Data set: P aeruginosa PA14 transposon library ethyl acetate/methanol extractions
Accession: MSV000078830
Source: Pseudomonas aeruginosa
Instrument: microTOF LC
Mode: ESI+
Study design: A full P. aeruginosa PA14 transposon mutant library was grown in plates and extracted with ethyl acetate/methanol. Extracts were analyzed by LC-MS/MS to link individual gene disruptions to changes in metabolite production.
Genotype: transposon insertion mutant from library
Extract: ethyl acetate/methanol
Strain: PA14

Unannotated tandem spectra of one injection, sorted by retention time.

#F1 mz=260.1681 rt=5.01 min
> 40 %: 175.0615 260.1647. 10–40 %: 188.0780. ≤ 10 %: 120.0831 146.0558 147.0675 148.0758 159.0772 162.0494 163.0571 176.0660 180.0579 186.0557.

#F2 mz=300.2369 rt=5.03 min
> 40 %: 300.2336. 10–40 %: 159.0690 172.0767 184.0764 298.2181. ≤ 10 %: 160.0727 168.0823 173.0820 185.0829 186.0907 198.0903.

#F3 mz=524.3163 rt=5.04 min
> 40 %: 153.1272 211.1280 357.1861 381.2618. 10–40 %: 116.9883 171.1395 177.0067 183.0985 189.0016 201.0074 212.1370 220.1772 227.1017 229.0995 244.0583 245.0278 245.1098 261.1665 263.0406 269.1165 270.1736 281.6927 289.1226 299.1906 305.1401 329.1268 340.2265 367.0660 379.2553 433.2693 437.2106 458.2354. ≤ 10 %: 191.0177 288.1263 331.1310 349.0601.

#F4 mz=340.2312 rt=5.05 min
> 40 %: 159.0667 198.0946 238.1194 340.2261. 10–40 %: 158.0570 160.0762 162.0563 172.0731 173.0878 177.0685 184.0711 186.0547 196.0759 197.0835 199.0918 210.0949 212.1089 224.1071 252.1400 322.2109 324.2324. ≤ 10 %: 93.0676 146.0543 174.0560 176.0730 185.0789 188.0752 189.0659 200.1013 201.1249 214.0849 226.1185 242.1137 266.1759 294.1843 316.0588.

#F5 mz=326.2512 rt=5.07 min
> 40 %: 172.0757 324.2319 326.2484. 10–40 %: 159.0692 184.0738 198.0938. ≤ 10 %: 160.0741 161.0774 168.0847 173.0801 183.0645 185.0819 186.0917 199.0988 200.1069 211.0986.

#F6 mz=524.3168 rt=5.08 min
> 40 %: 211.1362 357.1870 381.2614. 10–40 %: 140.9884 153.1289 183.0986 185.0183 205.0855 209.0846 227.0907 245.0382 263.1122 287.1211 373.1401. ≤ 10 %: 71.0450 79.0540 85.0296 113.9814 128.9799 154.1322 196.0858 203.0857 221.1146 241.0703 245.1949 289.1227 299.1025 317.1250 329.1567 331.1125 365.1148 374.2202 379.2306 379.7397 391.1521 409.1660.

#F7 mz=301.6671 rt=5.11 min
> 40 %: 159.0671 175.0645 186.0601 299.2231. 10–40 %: 125.0368 145.0132 146.0666 160.0718 172.0760 173.0860 174.0593 185.0534 187.0618 188.0657 198.0997 201.0531 202.0213 202.0893 212.2398 215.0965 227.0786 228.1171 230.1142 241.0709 245.1010 247.8275 264.9924 278.0573 298.2220.

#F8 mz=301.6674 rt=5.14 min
> 40 %: 159.0661 175.0640 202.0846. 10–40 %: 91.0558 120.9721 122.9925 128.0481 147.0697 153.0109 172.0834 173.1011 185.0844 186.0688 187.0529 188.0655 217.0582 218.1300 227.0905 237.0793 245.1055 258.0450 258.1781 268.1768 283.2252 286.1780 298.2162 299.2304.

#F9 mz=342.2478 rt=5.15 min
> 40 %: 159.0653 172.0737 186.0977 324.2304. 10–40 %: 97.0668 131.0077 145.0591 146.0588 163.0576 173.0839 174.0539 175.0644 176.0695 176.9926 184.0748 187.0791 198.0995 200.0961 205.0219 212.1160 214.1102 216.1014 227.0880 237.1186 240.2402 244.1285 245.1025 263.0762 283.2788 286.1828 312.2297 314.2151 340.2391.

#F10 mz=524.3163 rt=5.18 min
> 40 %: 211.1308 357.1873 381.2626. 10–40 %: 71.0451 116.9848 135.1174 143.0012 153.1210 159.0052 161.0128 169.0530 171.1430 173.0125 185.0097 187.0614 199.1683 209.1143 212.1372 221.1016 225.9078 227.0974 229.1419 239.1325 263.0480 263.1233 266.1553 269.1167 281.1262 285.0943 287.1234 305.1280 323.1352 358.1927 393.9305 409.1761 415.2332.

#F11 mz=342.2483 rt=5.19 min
> 40 %: 158.0595 159.0673 172.0759. 10–40 %: 160.0745 162.0547 173.0763 174.0577 175.0608 176.0635 186.0908 188.0754 198.0950 200.1041 202.0934 212.1074 214.1192 244.1336 254.1583 258.1573 324.2295. ≤ 10 %: 127.1479 146.0432 156.0771 161.0775 163.0574 164.0682 171.0729 189.0017 199.0912 216.1011 225.1133 226.1241 230.1260 253.1432 271.1490 301.2339.

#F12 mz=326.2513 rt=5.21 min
> 40 %: 326.2478. 10–40 %: 159.0675 172.0750 184.0756 198.0914 324.2321. ≤ 10 %: 160.0732 168.0784 173.0810 175.0603 183.0694 185.0816 186.0925 187.0948 190.0326 196.0773 199.0944 200.1007.

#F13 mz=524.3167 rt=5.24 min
> 40 %: 211.1308 357.1877 381.2603. 10–40 %: 71.0505 169.0448 171.1356 185.0098 317.1276 323.1240 332.1459 397.2268 409.1720. ≤ 10 %: 87.0383 135.1101 173.0126 183.9882 187.0528 195.0164 229.1410 245.1134 251.1091 261.1669 263.0408 263.1095 281.1263 287.1214 306.1437 313.1071 335.1381 347.1459 349.1201 368.2398 411.1957 423.1979 433.2461 522.6102.

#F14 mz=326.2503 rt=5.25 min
> 40 %: 172.0750 326.2507. 10–40 %: 159.0640 184.0731 198.0940 324.2326. ≤ 10 %: 90.0368 130.0464 143.0775 146.0245 158.0508 173.0042 173.0830 180.0583 183.0643 185.0817 186.0951 190.0281 199.0964 200.0779 202.0845 210.0906 212.1014 213.1225 222.1206 229.0901 238.1107 241.1497 242.1505 245.1053 252.1505 271.1282 284.2342 287.1214 306.2218.

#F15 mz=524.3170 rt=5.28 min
> 40 %: 211.1302 245.1064 357.1901 381.2624. 10–40 %: 85.0329 98.9755 140.9825 153.1241 169.0466 171.1317 173.0127 203.0168 203.0886 221.0295 221.1055 227.0936 245.0413 263.0451 263.1094 269.1086 281.1353 287.1144 305.1246 306.1360 311.1250 313.1331 317.1255 323.1382 329.1238 331.1514 349.1570 391.1616 397.2239 409.1647 415.2386 433.2486.

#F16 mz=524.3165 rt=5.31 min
> 40 %: 211.1296 357.1897 381.2600. 10–40 %: 153.1275 171.1369 173.0105 177.0048 203.0184 221.0311 227.0937 245.1079 263.0423 263.1171 287.1179 305.1246 323.1371 331.1444 355.2271 409.1754 415.2335 433.2436. ≤ 10 %: 187.0519 215.0909 220.2158 221.1089 229.1485 272.1479 281.1296 307.1310 317.1219 329.1373 348.1450 349.1566 410.1732 413.1625 432.2551.

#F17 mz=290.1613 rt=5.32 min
> 40 %: 288.1956. 10–40 %: 175.0666. ≤ 10 %: 146.0591 147.0648 159.0681 188.0706 189.0742 245.1079 263.1140.

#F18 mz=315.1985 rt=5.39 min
> 40 %: 175.0649 186.0534 245.1163. 10–40 %: 98.9759 102.0108 130.0661 147.0750 153.1376 160.0767 168.0856 170.0939 174.0545 176.0648 188.0720 189.0708 190.0820 192.8514 212.1197 218.1120 231.0568 249.0701 268.2062 296.3365 312.1975 313.2002. ≤ 10 %: 145.0903 146.0670 185.0453 221.1063 227.0984 267.9899 272.1694 295.0940 311.1730.

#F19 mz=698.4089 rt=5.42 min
> 40 %: 263.0426 315.1021 409.2936. 10–40 %: 85.0285 169.0536 170.9984 171.1378 177.0098 181.1596 185.0122 203.0284 205.0444 211.1377 213.0859 217.1749 221.0423 245.0302 275.1188 317.1324 333.1236 335.1506 341.2741 357.1914 373.1372 380.2132 385.2183 391.1470 409.1793 425.2207 491.3852 503.2447 537.2238 546.4689 555.3498 571.3091 589.3162.

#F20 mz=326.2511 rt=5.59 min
> 40 %: 326.2467. 10–40 %: 159.0705 172.0752 184.0740 185.0840 186.0932 271.1200. ≤ 10 %: 83.0532 85.0282 102.9717 110.9733 116.9883 129.0668 141.1398 158.9971 168.0847 173.0767 176.0691 180.0495 185.0116 190.0360 198.0879 203.0937 221.1015 225.1037 227.0996 231.0525 233.0695 235.1046 239.1041 245.1065 246.0817 253.1175 274.1273 287.0995 289.1219.

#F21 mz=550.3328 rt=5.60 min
> 40 %: 211.1295 357.1892 407.2740. 10–40 %: 153.1310 158.9939 161.1301 169.0478 179.1413 185.0109 191.0266 207.0220 219.0187 227.0972 229.1381 263.0386 271.1331 289.1278 305.1238 313.1323 322.7914 323.1465 335.1306 391.1543 392.1738 409.1733 441.2624 442.2785. ≤ 10 %: 85.0277 134.9988 221.0293 253.1127 263.1137 329.1274 331.1473 339.1458 373.1359.

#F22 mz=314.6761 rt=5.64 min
> 40 %: 146.0654 174.0582 175.0561 186.0490 260.0859 312.3589. 10–40 %: 71.0450 123.0770 143.0696 150.9674 159.0451 160.9802 162.0494 187.0524 188.0687 191.0135 203.0184 212.0719 214.0909 221.0954 228.0778 236.0983 237.0885 239.9333 241.9814 246.1137 249.0824 265.1264 268.1761 271.1382 272.1992 296.3280.

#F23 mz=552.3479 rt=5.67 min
> 40 %: 153.1327 169.0435 199.1591 211.1370 239.1623 253.1126 357.1869 407.2693 409.2852 438.2108. 10–40 %: 147.0617 203.0186 212.1179 227.0876 237.1574 245.0252 269.1061 276.7720 281.1260 283.1281 291.1420 297.1435 303.1063 305.1347 313.1132 314.1015 341.1387 365.1148 377.1905 379.1437 410.1736 410.3019 416.2893 426.2449 443.2653 469.2850.

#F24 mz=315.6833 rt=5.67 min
> 40 %: 175.0612 188.0714. 10–40 %: 106.0078 146.0662 161.1340 163.0329 172.0830 174.0620 176.0691 186.0551 189.0805 199.0962 202.0933 218.8645 227.0491 239.1443 241.0802 242.2792 247.0979 256.1334 286.2577 296.3315 297.3193 298.1882 313.3677. ≤ 10 %: 147.0771 198.0911 200.0957 212.0721 225.0558 235.1005 265.0021 312.3643.

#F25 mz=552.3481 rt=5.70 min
> 40 %: 357.1867 409.2880. 10–40 %: 71.0450 97.1010 123.1195 143.0012 159.0051 163.1539 171.1395 181.1545 185.0121 186.0565 187.0567 203.0209 211.1334 221.0293 227.0972 237.1201 239.1596 245.0420 246.1039 263.1553 291.1421 296.3310 305.1329 337.1031 340.3271 353.1208 385.2296 409.1803 411.2042 419.1945 443.2722 507.4792 537.3417 550.6057.

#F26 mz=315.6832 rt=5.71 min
> 40 %: 146.0585 174.0562 175.0639 184.0745 186.0599 194.9984 202.0789 216.1010. 10–40 %: 118.0731 130.0680 155.9735 159.0533 176.0691 188.0739 189.0822 191.0136 195.0963 208.0904 219.0720 226.1473 227.0588 238.0810 245.1050 252.0895 256.1334 258.2391 273.1362 296.3200 313.3643.

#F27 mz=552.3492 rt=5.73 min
> 40 %: 211.1294 357.1863 409.2892. 10–40 %: 71.0451 85.0283 87.0442 134.9990 158.9807 163.1524 171.1369 182.9867 203.0277 208.0263 219.0063 231.1347 239.1842 245.0392 255.1249 263.0546 273.1351 283.1178 287.1107 291.1505 299.1159 331.1442 339.1526 340.3109 341.2335 363.2300 373.1488 385.2230 391.1579 411.2104 461.2669 487.9427 550.6210.

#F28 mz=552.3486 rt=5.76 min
> 40 %: 357.1822 409.2912. 10–40 %: 110.9735 153.1280 169.0531 170.0574 181.1633 189.1596 191.0227 211.1319 221.0295 227.0879 229.1162 232.1100 239.1606 245.1253 269.1122 274.1382 286.1826 287.1270 295.1366 332.1460 334.1470 335.1381 339.1407 340.3273 341.3275 349.1439 366.1390 383.2384 385.2261 408.1885 425.2536 461.2616 485.2850 550.6285.

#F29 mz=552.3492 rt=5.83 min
> 40 %: 357.1895 409.2942. 10–40 %: 85.0276 153.1290 158.9971 169.0494 173.0072 181.1610 185.0125 199.1688 200.9985 211.1307 239.1616 263.0541 273.1394 287.1149 291.1454 305.1239 315.1450 385.2195 409.1715 410.2915 425.2602. ≤ 10 %: 98.9730 170.9979 187.0687 195.0163 203.0181 221.0991 317.1252 326.3054 329.1247 347.1293 437.2072 443.2625 461.2720.

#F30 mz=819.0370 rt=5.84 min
> 40 %: 479.3076 571.3196 572.3200 589.3218. 10–40 %: 129.0519 182.9866 199.1593 201.0109 205.1038 221.0388 245.0353 263.0423 263.1275 269.1063 286.1796 287.1059 288.1915 295.1828 316.2025 329.1353 331.1553 409.1780 419.1687 461.2677 479.8020 480.3129 590.3345 641.4347 642.3003. ≤ 10 %: 203.0278 210.1090 289.1987 297.1217 304.1616 380.2340 481.3332.
